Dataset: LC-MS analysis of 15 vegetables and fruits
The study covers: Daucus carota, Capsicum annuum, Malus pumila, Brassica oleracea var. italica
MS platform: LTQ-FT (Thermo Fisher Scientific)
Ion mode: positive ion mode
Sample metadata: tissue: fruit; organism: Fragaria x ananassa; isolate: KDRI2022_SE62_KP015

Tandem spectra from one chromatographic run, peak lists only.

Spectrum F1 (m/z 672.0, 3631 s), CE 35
<15% | 255.3 325.4 333.3 334.2 391.3 413.1 466.3 467.3 509.4 554.5 654.6
>15% | 465.3

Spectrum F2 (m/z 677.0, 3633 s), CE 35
<15% | 477.4 596.1 626.8 635.3 649.4 659.6
>15% | 263.2 461.8 489.1 583.9 590.5 615.4 629.3 633.3 645.0 657.4 658.3 667.7

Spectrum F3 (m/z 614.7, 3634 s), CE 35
<15% | 254.6 322.3 358.1 390.7 456.3
>15% | 327.3 340.3 381.0 408.5 420.1 452.9 523.2 525.3 540.3 570.3 576.5 584.4 596.1

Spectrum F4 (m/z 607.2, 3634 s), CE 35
<15% | 307.2 325.1 343.2 363.3 395.3 406.4 409.5 411.0 517.3 559.2 560.4 563.6 576.1 577.3 588.8 589.6 592.4
>15% | 410.2

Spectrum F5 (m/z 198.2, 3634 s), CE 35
>15% | 66.9 68.9 71.9 78.9 80.9 82.8 93.0 94.9 96.9 100.0 106.9 111.0 114.0 120.9 125.0 128.0 152.1 179.9

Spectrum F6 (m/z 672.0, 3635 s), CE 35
<15% | 333.2 467.3 509.4 653.1 654.3
>15% | 465.2 466.2

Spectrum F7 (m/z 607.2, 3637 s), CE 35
<15% | 325.2 343.5 363.1 373.2 395.1 411.1 423.3 424.3 445.1 461.3 477.3 493.5 571.2 588.4 592.2
>15% | 410.1 559.2 577.4

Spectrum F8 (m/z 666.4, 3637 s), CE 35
<15% | 437.0 635.1
>15% | 258.8 334.1 384.7 409.2 421.4 426.3 439.4 441.3 445.0 486.1 487.4 568.4 585.1 593.1 605.8 631.4

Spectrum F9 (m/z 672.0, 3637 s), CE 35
<15% | 333.2 334.2 466.2 467.3 509.4 510.5
>15% | 465.2

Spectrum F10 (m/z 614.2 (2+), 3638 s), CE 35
>15% | 279.1 336.1 358.2 367.1 369.2 375.0 381.2 403.4 540.4 553.4 556.4 558.5 571.1 582.4 587.0 596.5 605.1 1204.0

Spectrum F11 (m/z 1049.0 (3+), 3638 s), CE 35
>15% | 535.6 575.2 610.6 682.6 776.2 840.0 861.7 867.0 877.3 971.2 981.4 1000.5 1012.8 1050.6 1144.1 1181.6 1267.6 1401.1

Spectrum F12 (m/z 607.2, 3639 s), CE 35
<15% | 325.2 343.0 395.3 406.1 411.3 470.9 477.0 558.4 559.5 560.7 577.5 588.6
>15% | 410.2

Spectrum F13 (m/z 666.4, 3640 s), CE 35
>15% | 211.0 265.0 291.5 295.0 312.1 410.9 441.5 451.5 455.4 479.5 487.2 503.3 506.1 522.5 630.5 636.5 644.6 648.2

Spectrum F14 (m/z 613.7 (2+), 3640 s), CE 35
>15% | 190.1 299.2 339.3 350.9 370.3 397.2 422.1 435.2 519.2 540.2 555.6 560.8 570.4 572.3 582.3 591.4 596.4 597.5

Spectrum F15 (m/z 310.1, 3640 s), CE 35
>15% | 204.0 292.1

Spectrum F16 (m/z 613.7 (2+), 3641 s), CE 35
<15% | 373.6 469.4 522.2 550.5 568.4 614.1
>15% | 265.3 387.3 538.1 543.7 560.1 562.1 567.4 570.5 575.9 594.7 596.2 597.0

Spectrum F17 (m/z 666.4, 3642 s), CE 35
<15% | 223.1 226.3 300.8 484.2 491.5 630.9
>15% | 265.0 389.9 426.6 433.4 441.3 445.2 487.3 607.4 619.8 622.0 647.3 648.5

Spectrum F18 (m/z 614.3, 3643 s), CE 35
>15% | 199.0 307.5 327.3 346.4 349.1 369.5 431.1 447.1 515.2 540.6 553.4 555.7 568.0 574.7 578.2 596.0 597.5 614.4

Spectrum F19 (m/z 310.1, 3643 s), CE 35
>15% | 204.0 292.1

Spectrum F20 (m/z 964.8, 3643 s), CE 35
>15% | 279.3 707.6 735.5 811.8 830.6 868.1 881.6 904.3

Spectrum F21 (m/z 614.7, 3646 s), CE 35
>15% | 363.3 391.4 397.2 410.9 469.7 494.2 521.0 522.3 541.4 551.0 555.6 569.4 575.8 577.0 579.0 584.5 596.3 597.0

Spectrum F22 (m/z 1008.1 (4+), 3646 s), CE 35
>15% | 542.6 783.4 810.2 828.6 959.3 981.0 1309.3 1870.8

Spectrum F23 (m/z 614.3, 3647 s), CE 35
>15% | 183.2 258.6 323.1 340.5 409.2 415.2 425.1 439.3 478.3 517.5 520.2 532.7 555.5 574.9 579.1 596.3 597.4 602.8

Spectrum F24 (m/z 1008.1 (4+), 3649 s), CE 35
>15% | 651.3 747.3 774.7 842.6 868.4 908.4 909.1 945.9 990.7 1002.6 1051.7 1118.3 1144.9 1166.7 1336.5 1603.5 1604.2 1816.3

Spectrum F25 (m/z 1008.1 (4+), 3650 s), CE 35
>15% | 789.4 846.5 862.6 863.4 910.1 928.5 934.7 961.6 963.5 989.3 1229.2 1257.6 1270.6 1336.8 1603.6

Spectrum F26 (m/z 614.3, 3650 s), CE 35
>15% | 224.4 295.3 439.3 443.8 453.3 454.1 455.1 483.3 496.3 528.3 530.1 537.4 560.3 567.5 568.4 573.0 577.5 587.0

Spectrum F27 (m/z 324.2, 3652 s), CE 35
>15% | 268.1

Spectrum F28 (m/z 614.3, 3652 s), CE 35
>15% | 265.2 307.6 310.9 313.9 358.2 409.6 411.1 417.3 427.6 450.2 526.8 531.3 536.3 578.4 586.1 591.1 596.1 597.1

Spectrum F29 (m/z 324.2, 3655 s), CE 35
<15% | 212.1
>15% | 268.1

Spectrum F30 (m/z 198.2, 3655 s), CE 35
>15% | 66.8 68.9 71.9 78.9 80.9 82.9 92.9 94.9 96.9 99.9 106.9 110.9 114.0 121.0 127.9 152.0 163.1 180.0

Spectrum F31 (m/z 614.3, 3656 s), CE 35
<15% | 203.8 540.3 554.7
>15% | 196.3 397.2 415.2 417.9 427.4 481.2 483.4 520.9 524.1 533.6 572.9 578.1 590.5 596.4 597.3

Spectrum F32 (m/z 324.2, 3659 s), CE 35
<15% | 212.0
>15% | 268.2

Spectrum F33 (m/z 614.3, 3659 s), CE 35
>15% | 206.4 311.0 361.3 379.3 385.0 388.5 395.3 465.3 474.7 475.9 567.9 571.1 577.9 578.6 586.9 595.9 596.6 599.4

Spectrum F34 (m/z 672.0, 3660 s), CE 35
<15% | 226.7 311.0 321.2 325.1 365.4 383.3 483.5 490.9 625.6 626.3 648.6 653.5 654.5 655.7 663.2
>15% | 465.3 509.4 510.5

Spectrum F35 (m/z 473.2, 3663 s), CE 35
<15% | 207.0 217.1 235.1 249.1 267.2 291.0 333.1 437.1 455.1
>15% | 225.0

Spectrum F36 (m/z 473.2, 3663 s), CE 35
<15% | 139.0 151.0 250.1 267.1 268.1 292.2 313.4 334.1 388.3 419.8 455.2
>15% | 225.1 226.1 456.2

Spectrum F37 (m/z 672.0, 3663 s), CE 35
<15% | 465.3 608.4 631.1
>15% | 509.4 510.5

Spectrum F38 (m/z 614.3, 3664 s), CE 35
>15% | 253.7 256.4 263.3 405.4 410.4 418.2 426.6 446.7 471.1 552.6 555.2 560.5 568.1 570.3 578.4 590.6 595.7 597.4

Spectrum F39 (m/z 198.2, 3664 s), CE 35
>15% | 66.9 68.9 71.9 80.9 82.9 85.9 92.9 94.9 96.8 99.9 106.9 111.0 114.0 121.0 128.1 135.0 152.0 180.0

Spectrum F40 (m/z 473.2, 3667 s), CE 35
<15% | 207.1 217.1 249.0 267.1 291.2 333.1 437.1 455.2
>15% | 225.1

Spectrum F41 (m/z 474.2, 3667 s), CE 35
<15% | 207.0 208.1 218.1 250.0 267.1 268.1 291.2 292.1 334.2 437.5 438.2 455.3 456.1
>15% | 225.1 226.1

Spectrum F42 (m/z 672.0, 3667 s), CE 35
<15% | 305.1 541.3 653.2 653.9
>15% | 509.4 510.5

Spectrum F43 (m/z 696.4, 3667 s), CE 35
>15% | 300.3 309.6 310.2 313.3 357.2 407.3 428.0 446.1 515.2 516.0 523.5 524.7 539.3 650.3 652.3 660.5 677.2 678.0

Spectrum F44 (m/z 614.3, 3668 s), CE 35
>15% | 336.5 425.6 444.3 451.2 497.2 509.8 511.6 532.7 536.5 550.3 556.4 563.6 569.7 579.5 581.5 595.5 596.5 597.1

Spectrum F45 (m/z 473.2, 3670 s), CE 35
<15% | 207.1 249.1 267.1 291.2 333.2 437.1 455.2
>15% | 225.1

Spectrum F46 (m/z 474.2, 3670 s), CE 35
<15% | 151.0 207.1 208.1 217.0 236.1 249.0 267.1 268.1 291.1 292.2 322.1 334.2 455.4 456.1
>15% | 225.1 226.0

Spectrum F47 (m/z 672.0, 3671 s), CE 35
<15% | 465.3 468.4 474.9 556.1 581.3 598.2 636.5 653.9
>15% | 509.4 510.5

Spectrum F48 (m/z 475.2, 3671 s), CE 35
<15% | 151.1 207.2 208.0 234.9 267.3 268.3 269.2 271.1 293.3 335.2 421.1 428.7 433.4 439.3
>15% | 225.1 226.1 227.2 457.1

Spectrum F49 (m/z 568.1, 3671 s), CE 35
<15% | 526.0 543.6 544.5 549.3 567.9
>15% | 527.1

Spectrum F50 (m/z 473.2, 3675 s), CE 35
<15% | 208.9 235.0 251.2 267.0 268.3 269.2 271.1 292.2 293.2 335.4 401.1 433.4 439.1 456.2
>15% | 225.0 226.1 227.1 457.2

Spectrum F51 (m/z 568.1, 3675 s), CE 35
<15% | 525.9 543.4 544.3 549.4 550.3
>15% | 527.1

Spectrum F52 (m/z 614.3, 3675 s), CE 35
>15% | 358.4 365.2 402.3 418.2 451.9 463.0 489.3 499.4 526.7 540.6 545.4 554.1 556.4 562.5 567.7 595.3 596.2 597.2

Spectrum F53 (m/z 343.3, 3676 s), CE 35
<15% | 307.2
>15% | 325.2

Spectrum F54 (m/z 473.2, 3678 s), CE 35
<15% | 152.0 208.0 268.3 269.2 292.2 293.1 322.1 323.2 432.7 433.4 439.3 456.3
>15% | 225.1 226.1 227.1 267.2 271.0 457.2

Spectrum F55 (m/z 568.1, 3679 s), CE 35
<15% | 525.7 531.8 543.6 544.8 549.2
>15% | 527.0

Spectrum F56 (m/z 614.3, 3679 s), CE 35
>15% | 219.1 338.5 381.3 396.9 436.4 473.1 488.3 511.4 528.5 555.6 556.2 567.4 568.5 579.2 595.5 596.2 598.8 604.9

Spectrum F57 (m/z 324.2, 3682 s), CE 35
<15% | 212.1
>15% | 268.1

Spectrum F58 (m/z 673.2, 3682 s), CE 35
>15% | 267.3 313.1 383.3 411.3 508.3 526.3 569.2 585.3 593.3 605.7 612.1 614.7 626.7 629.0 641.4 650.8 655.4 660.6

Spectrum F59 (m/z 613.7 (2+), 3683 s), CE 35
<15% | 290.9
>15% | 323.3 325.2 352.9 373.4 417.3 449.8 483.3 498.3 516.1 553.7 555.8 567.9 574.4 576.8 578.2 595.7 804.1

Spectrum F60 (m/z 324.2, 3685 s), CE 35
>15% | 268.1

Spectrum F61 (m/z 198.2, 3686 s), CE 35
>15% | 68.9 71.9 78.9 80.9 82.9 92.9 94.9 96.9 99.9 106.9 110.9 113.9 121.0 125.0 127.9 152.0 163.0 180.1

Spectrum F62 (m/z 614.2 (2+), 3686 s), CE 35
>15% | 199.0 285.3 311.1 316.4 355.0 357.2 411.3 469.4 496.3 506.2 532.4 537.2 548.0 556.6 567.8 584.0 614.1 758.1

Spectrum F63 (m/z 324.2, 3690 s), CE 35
<15% | 212.1
>15% | 268.1

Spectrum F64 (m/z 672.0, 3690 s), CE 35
<15% | 469.6 573.4 597.2
>15% | 277.2 385.2 434.6 455.8 473.4 499.6 502.5 509.3 519.7 554.3 584.8 599.9 632.5 633.5 653.6

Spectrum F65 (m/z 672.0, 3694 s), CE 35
>15% | 298.4 370.8 386.2 465.2 473.2 479.2 490.2 496.5 523.1 563.0 611.4 613.6 623.6 636.4 637.4 638.8 640.5 653.3

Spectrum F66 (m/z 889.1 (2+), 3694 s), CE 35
<15% | 484.2 727.4 802.3 836.3 858.2
>15% | 556.7 757.9 814.3 823.3 839.6 844.5 850.1 853.3 870.5 908.9 921.2 938.5 1293.7

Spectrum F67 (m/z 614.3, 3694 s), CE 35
>15% | 325.4 382.1 386.1 460.7 481.4 495.2 509.2 534.6 547.1 553.6 567.2 571.0 578.4 595.7 596.3 597.1 605.9 611.4

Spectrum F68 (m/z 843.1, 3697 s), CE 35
<15% | 314.3 529.2 615.5 809.2
>15% | 471.4 505.3 594.5 616.3 626.3 632.6 645.0 749.7 752.6 801.3 816.6 824.7 825.3 842.8

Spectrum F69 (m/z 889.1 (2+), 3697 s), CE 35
<15% | 484.6 694.8 711.2 727.6 771.5 791.7 814.9 825.4 952.5 1066.6 1179.7 1204.6 1276.6 1464.2
>15% | 823.3 839.5 938.6 1293.8

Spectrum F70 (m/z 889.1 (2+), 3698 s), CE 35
<15% | 483.8 625.5 766.8 814.3 815.1 824.8 825.7 871.4 921.3 952.5 1066.5 1332.5 1401.3
>15% | 758.0 823.6 839.6 938.6 1293.6

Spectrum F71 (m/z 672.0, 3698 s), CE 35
>15% | 281.4 350.5 410.0 412.4 442.6 514.5 525.4 537.2 575.7 625.6 631.1 635.2 639.3 640.5 642.2 653.7 654.6 671.9

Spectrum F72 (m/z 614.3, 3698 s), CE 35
>15% | 226.3 262.3 323.5 358.0 380.5 457.1 487.3 506.2 507.4 510.7 553.4 554.3 568.0 570.6 576.0 577.9 596.6 597.3

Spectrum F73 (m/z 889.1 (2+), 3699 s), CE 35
<15% | 551.6 703.6 807.4 858.4 921.6 952.8 1060.4 1173.7 1304.7 1323.6 1332.5
>15% | 757.9 823.4 839.5 851.7 938.5 1179.7 1293.7

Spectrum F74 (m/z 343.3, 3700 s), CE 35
<15% | 307.2
>15% | 325.2
